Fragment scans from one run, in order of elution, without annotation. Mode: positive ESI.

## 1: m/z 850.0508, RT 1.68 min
strong (>30%): 675.990 807.903 807.991 809.009 850.047
medium (5-30%): 184.970 228.893 280.052 287.979 313.015 319.926 429.971 442.007 537.111 563.940 563.974 603.993 810.001

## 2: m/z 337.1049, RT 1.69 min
strong (>30%): 337.100
medium (5-30%): 192.924

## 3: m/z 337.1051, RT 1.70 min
strong (>30%): 337.102
medium (5-30%): 179.072

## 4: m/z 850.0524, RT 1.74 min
strong (>30%): 807.986 809.033
medium (5-30%): 212.896 227.912 287.992 299.918 319.940 462.865 543.947 551.974 563.974 583.945 638.093 765.978 807.801 807.927 808.994 850.065

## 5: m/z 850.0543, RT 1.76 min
strong (>30%): 808.002 850.066
medium (5-30%): 164.065 245.889 277.926 299.903 319.909 328.972 359.962 451.966 543.942 563.983 655.965 675.958 807.723 807.853 807.908 809.013

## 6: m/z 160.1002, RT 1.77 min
strong (>30%): 142.088 160.098

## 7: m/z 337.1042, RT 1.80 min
strong (>30%): 337.109
medium (5-30%): 287.105

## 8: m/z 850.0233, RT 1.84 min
strong (>30%): 807.945 808.007 850.027
medium (5-30%): 228.888 245.927 246.915 299.934 359.924 389.000 431.952 451.938 523.944 543.963 563.957 676.003 807.816 809.023 810.010

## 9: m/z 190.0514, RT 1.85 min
strong (>30%): 190.055
medium (5-30%): 144.093 162.049 173.038

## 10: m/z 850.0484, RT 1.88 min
strong (>30%): 337.954 807.928 807.983 809.007
medium (5-30%): 220.969 232.905 249.115 292.084 307.085 311.058 357.957 378.935 432.041 471.941 536.186 543.945 655.978 696.013

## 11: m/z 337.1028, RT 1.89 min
strong (>30%): 337.099
medium (5-30%): 191.065 202.143 216.959 265.116 317.061 321.201
weak (<5%): 334.659

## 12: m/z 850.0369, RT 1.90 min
strong (>30%): 807.922 808.000 850.037
medium (5-30%): 163.078 175.984 212.923 256.989 291.915 339.085 348.974 360.923 396.008 509.080 623.141 675.987 695.942 808.067 808.986

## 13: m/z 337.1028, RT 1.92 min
strong (>30%): 337.086 337.107
weak (<5%): 337.008

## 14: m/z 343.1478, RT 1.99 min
strong (>30%): 163.074
medium (5-30%): 123.120 163.045 164.078 183.044 262.046 341.194
weak (<5%): 163.832

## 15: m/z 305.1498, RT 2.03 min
strong (>30%): 305.152
medium (5-30%): 99.050 137.055 151.034 213.111 270.135 303.135

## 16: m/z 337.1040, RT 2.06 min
strong (>30%): 247.097 337.103
medium (5-30%): 84.080 181.032 191.033 248.111 249.066 249.113 249.135 253.094 272.154 277.060 285.098 298.949 318.131 335.199

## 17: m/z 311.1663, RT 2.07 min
strong (>30%): 110.075 311.170
medium (5-30%): 156.074 224.061 247.065 271.252 283.019 293.153 294.059 307.033 309.169

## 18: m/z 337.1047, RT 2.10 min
strong (>30%): 337.100
medium (5-30%): 99.029 235.033 247.084 320.174 329.190

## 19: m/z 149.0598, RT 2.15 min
strong (>30%): 149.058
medium (5-30%): 105.034

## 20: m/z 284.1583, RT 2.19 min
strong (>30%): 114.068 284.161
medium (5-30%): 111.075 125.096 139.108 165.087 191.109 207.107 213.026 231.125 247.230 253.077 265.227 268.153

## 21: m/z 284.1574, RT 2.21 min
strong (>30%): 114.067 265.262
medium (5-30%): 107.070 114.042 129.091 139.107 162.047 163.064 183.113 189.081 194.079 203.093 221.075 248.130 248.167 265.147 266.159 279.187

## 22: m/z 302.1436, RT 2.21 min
strong (>30%): 170.091 302.147
medium (5-30%): 94.039 109.069 124.090 179.061 194.942 224.018 235.039 244.090 247.117 256.140 268.118 285.086 300.170 300.203

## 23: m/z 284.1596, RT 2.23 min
strong (>30%): 114.063 182.113 265.129
medium (5-30%): 161.103 185.155 205.125 213.183 223.202 239.142 247.246 251.107 257.232

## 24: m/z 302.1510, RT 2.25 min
strong (>30%): 124.083 125.092 170.092 245.072
medium (5-30%): 95.091 125.136 140.108 165.055 172.080 175.077 181.079 185.137 207.028 238.092 245.092 252.119 300.161 300.197

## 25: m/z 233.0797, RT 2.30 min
strong (>30%): 233.082
medium (5-30%): 95.053 161.104 217.118
weak (<5%): 215.124

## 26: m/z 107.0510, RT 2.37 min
strong (>30%): 107.049
weak (<5%): 107.202

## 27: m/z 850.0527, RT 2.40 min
strong (>30%): 807.992 850.056
medium (5-30%): 208.156 245.941 248.909 274.919 299.864 299.939 311.162 332.059 341.920 431.909 451.941 663.168 675.975 807.801 808.990 810.026

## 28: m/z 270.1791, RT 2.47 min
strong (>30%): 112.081 113.094 251.173 252.172 270.183
medium (5-30%): 114.064 151.141 161.064 161.135 207.171 211.060 229.217 234.145 234.171 247.195 248.232 251.107 252.150

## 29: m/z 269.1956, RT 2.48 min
strong (>30%): 269.199
medium (5-30%): 97.031 112.049 112.065 112.082 135.102 175.079 190.088 208.147 221.150 226.147 229.137 234.149 249.114 250.112 251.079 251.191 252.164

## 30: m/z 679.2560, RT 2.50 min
strong (>30%): 337.089 365.135
medium (5-30%): 171.144 181.053 197.119 240.132 297.095 323.141 337.031 338.076 338.111 339.044 344.210 365.059 366.111 432.146 516.026 644.058

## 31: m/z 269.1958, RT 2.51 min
strong (>30%): 112.087 269.193
medium (5-30%): 102.034 113.092 155.064 159.101 171.996 183.065 191.076 204.131 209.122 211.204 233.120 250.092 250.130 251.133 252.151 252.203

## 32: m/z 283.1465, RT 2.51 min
strong (>30%): 154.093 165.081 165.104 165.171 183.108 185.085 207.117 247.250 263.119 265.147 265.242 266.141 267.071 267.146 273.056 281.167

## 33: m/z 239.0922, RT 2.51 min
strong (>30%): 163.077 239.089
medium (5-30%): 105.028 117.091 161.100 163.043 221.090 221.122 237.175

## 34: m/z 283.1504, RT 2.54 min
strong (>30%): 94.063 128.121 139.073 160.055 164.147 177.062 185.153 193.161 195.174 202.080 205.124 219.102 247.231 264.137 265.148 265.239 266.250 281.188

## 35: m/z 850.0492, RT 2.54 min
strong (>30%): 807.968 808.018 809.017 850.048
medium (5-30%): 175.994 249.873 250.008 258.905 359.923 379.168 543.953 563.876 579.158 613.174 643.026 675.990 678.013 807.886

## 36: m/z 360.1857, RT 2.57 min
strong (>30%): 163.074
medium (5-30%): 98.090 110.071 137.064 162.096 163.053 164.078 171.059 174.078 179.106 182.083 186.091 218.111 230.144 231.068 244.173 278.183 324.163

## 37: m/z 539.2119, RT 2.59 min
strong (>30%): 163.067 167.075 189.097 337.105 347.151 348.158 365.136
medium (5-30%): 175.073 181.088 189.059 189.078 193.084 225.110 229.081 257.128 322.123 329.140 481.174

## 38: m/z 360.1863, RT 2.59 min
strong (>30%): 163.070 164.084
medium (5-30%): 105.036 135.046 164.061 181.045 181.087 189.078 193.081 207.088 237.097 259.120 298.121 314.100 342.196 343.133 358.219 360.182

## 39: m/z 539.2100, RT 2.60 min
strong (>30%): 175.083 347.142
medium (5-30%): 163.076 167.074 176.081 181.045 181.079 189.085 193.082 249.115 301.110 303.090 329.079 329.137 337.102 348.153 361.165 365.145

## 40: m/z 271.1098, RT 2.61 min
strong (>30%): 247.028 271.107
medium (5-30%): 152.999 155.136 212.128 213.118 213.170 219.091 223.148 229.060 235.132 246.984 252.129

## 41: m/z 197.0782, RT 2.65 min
strong (>30%): 197.074
medium (5-30%): 196.075 197.003 197.118 197.163

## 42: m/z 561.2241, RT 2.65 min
strong (>30%): 249.064 387.132
medium (5-30%): 145.052 193.069 213.051 217.080 231.055 231.097 247.036 247.105 315.089 337.068 385.173 386.133 388.083 388.124 405.155 406.049

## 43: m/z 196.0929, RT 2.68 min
strong (>30%): 196.091
medium (5-30%): 135.113 155.110 179.094

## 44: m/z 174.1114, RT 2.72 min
strong (>30%): 174.113
medium (5-30%): 173.072 173.103 174.388
weak (<5%): 174.507

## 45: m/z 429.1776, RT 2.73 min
strong (>30%): 251.124
medium (5-30%): 97.029 126.069 133.086 163.075 173.069 179.059 205.087 206.089 207.133 212.089 219.105 221.126 233.112 234.112 252.131 279.178 353.179

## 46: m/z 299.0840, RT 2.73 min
strong (>30%): 299.081
medium (5-30%): 119.069 163.074 174.029 188.122 213.036 217.018 221.111 223.130 227.034 227.069 255.101 263.137 279.214 283.160 283.275 297.137 297.189

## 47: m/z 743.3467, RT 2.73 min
strong (>30%): 249.111 267.121
medium (5-30%): 182.029 219.094 221.122 249.058 250.099 252.067 253.191 267.048 267.084 269.097 369.135 385.088 418.184 440.192 545.209 612.185

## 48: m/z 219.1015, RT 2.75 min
strong (>30%): 131.087 174.070 188.086 189.092 201.081
medium (5-30%): 169.056 183.102 186.076 189.062 201.103 201.138

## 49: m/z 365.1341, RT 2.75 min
strong (>30%): 365.132
medium (5-30%): 110.072 121.042 121.106 167.064 183.094 202.079 209.160 218.110 218.148 224.123 225.044 239.168 269.117 327.212 345.158 352.118 363.176

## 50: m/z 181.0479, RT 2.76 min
strong (>30%): 125.019 147.033 157.045 164.051 164.082 177.979 181.051
medium (5-30%): 155.070

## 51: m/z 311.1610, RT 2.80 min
strong (>30%): 137.092 151.036 155.057 163.109 168.066 171.137 181.055 181.108 191.007 199.068 211.173 252.125 275.146 289.103 292.106 293.163 293.217 309.172

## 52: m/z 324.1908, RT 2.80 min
strong (>30%): 324.191
medium (5-30%): 110.066 114.061 180.052 198.068 218.193 224.099 240.031 244.137 247.077 264.209 278.090 278.213 285.045 305.173 305.198 306.100 306.173

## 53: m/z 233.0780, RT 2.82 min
strong (>30%): 233.075
medium (5-30%): 135.061 136.128 139.108 143.089 154.078 177.048 189.110 190.148

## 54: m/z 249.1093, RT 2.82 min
strong (>30%): 187.076 249.109
medium (5-30%): 94.063 105.073 131.063 159.057 159.080 160.084 161.085 171.113 176.129 191.033 206.101 216.067 221.146 231.137 233.078 233.117

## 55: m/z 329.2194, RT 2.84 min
strong (>30%): 95.044 95.083 99.046 147.079 149.065 175.113 182.076 183.054 186.064 270.175 273.994 275.115 309.137 309.159 310.205 311.114 311.134 313.138

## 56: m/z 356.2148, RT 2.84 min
strong (>30%): 114.073 137.016 148.078 213.128 249.189 266.123 306.177 310.183 324.194 339.193 354.161 356.219
medium (5-30%): 98.032 170.080 273.176 319.178 336.162 337.199

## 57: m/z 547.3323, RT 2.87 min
strong (>30%): 177.113 309.177 337.105 547.326
medium (5-30%): 105.019 133.053 133.087 208.082 221.140 233.069 265.170 271.180 283.160 309.082 338.111 339.060 382.991 459.273

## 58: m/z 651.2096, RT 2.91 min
strong (>30%): 337.105
medium (5-30%): 95.053 247.135 308.151 313.087 337.174 338.056 338.105 445.188 465.146
weak (<5%): 239.057 260.069 275.117 284.210 285.081 307.157 309.161 367.150

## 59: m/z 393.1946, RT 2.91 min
strong (>30%): 109.078 137.044 163.081 167.071
medium (5-30%): 137.027 165.065 166.124 167.053 175.108 183.045 189.090 231.063 233.092 233.124 317.088 330.007 342.216 376.174

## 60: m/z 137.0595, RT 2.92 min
strong (>30%): 91.052
medium (5-30%): 137.056

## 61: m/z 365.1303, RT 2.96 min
strong (>30%): 365.127
medium (5-30%): 133.063 137.062 155.060 157.065 163.046 163.079 171.079 188.077 195.095 237.066 275.202 277.076 295.099 295.130 327.150 328.154 363.103

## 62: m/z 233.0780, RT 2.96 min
strong (>30%): 233.074
medium (5-30%): 110.012 177.054 197.161 204.981 207.161 214.146 215.085
weak (<5%): 139.067 175.111

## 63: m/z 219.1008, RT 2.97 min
strong (>30%): 219.105
medium (5-30%): 105.037 139.119 142.061 155.117 158.060 174.064 178.091 189.084 201.043 201.099

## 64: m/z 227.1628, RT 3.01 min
strong (>30%): 109.099 127.115 191.145 209.150 227.160
medium (5-30%): 93.068 95.052 119.086 123.058 123.081 125.086 151.077 163.114 165.132 167.145 173.135 190.116 209.125

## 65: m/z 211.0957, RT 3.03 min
strong (>30%): 105.035 149.066 211.099
medium (5-30%): 95.052 99.038 111.034 129.055 149.021 151.116 178.016 193.122
weak (<5%): 148.121

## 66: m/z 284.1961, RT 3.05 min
strong (>30%): 284.197
medium (5-30%): 112.089 114.072 119.088 168.059 171.136 224.163 231.141 252.164 265.250 266.173 269.144
weak (<5%): 139.075 181.092 189.085 209.108 246.110 253.175

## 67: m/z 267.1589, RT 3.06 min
strong (>30%): 167.095 174.064 199.040 209.117 249.137
medium (5-30%): 114.064 152.115 159.128 167.073 173.067 198.149 199.064 205.076 219.101 248.168 250.155 251.158 259.117

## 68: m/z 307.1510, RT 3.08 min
strong (>30%): 103.033 145.015 165.083 179.070 181.032 192.081 222.091 223.135 249.154 259.142 262.139 263.090 283.030 289.148 290.143 291.037 291.172
medium (5-30%): 227.069

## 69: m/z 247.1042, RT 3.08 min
strong (>30%): 144.082 247.101
medium (5-30%): 99.043 108.098 124.118 135.078 151.076 184.085 203.126 221.077 230.106
weak (<5%): 189.127

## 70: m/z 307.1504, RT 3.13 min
strong (>30%): 307.151
medium (5-30%): 94.060 136.088 137.061 143.114 159.109 162.088 166.062 205.070 211.151 263.145 273.193 288.211 289.141 291.205 305.149
weak (<5%): 166.079 265.082

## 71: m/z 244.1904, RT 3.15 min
strong (>30%): 130.090 244.187
medium (5-30%): 111.083 132.096 167.112 172.077 172.137 173.093 183.125 189.130 193.126 198.171
weak (<5%): 208.105

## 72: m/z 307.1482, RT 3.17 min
strong (>30%): 291.130 307.150
medium (5-30%): 137.086 161.084 164.073 167.069 191.085 202.118 227.157 229.109 238.090 245.133 255.051 272.002 273.114 289.121 305.132 305.236

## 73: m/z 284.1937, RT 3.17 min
strong (>30%): 252.169 284.196
medium (5-30%): 112.089 114.058 134.084 159.121 167.118 178.063 183.076 189.039 221.122 234.156 235.168 253.174 265.248 267.125 267.174 282.198

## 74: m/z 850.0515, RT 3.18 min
strong (>30%): 807.997
medium (5-30%): 227.903 280.006 339.927 348.987 353.136 359.936 431.949 433.088 451.933 523.940 563.951 603.224 655.952 675.970 807.862 808.947 814.484

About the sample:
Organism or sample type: Homo sapiens
Instrument: maXis
Study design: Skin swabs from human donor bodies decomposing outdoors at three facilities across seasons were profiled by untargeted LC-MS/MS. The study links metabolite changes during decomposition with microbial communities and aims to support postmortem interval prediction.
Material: skin swab
Treatment: decomposition of donor body outdoors
Method: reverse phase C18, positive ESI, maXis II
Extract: 80% methanol
Clinical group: deceased
Title: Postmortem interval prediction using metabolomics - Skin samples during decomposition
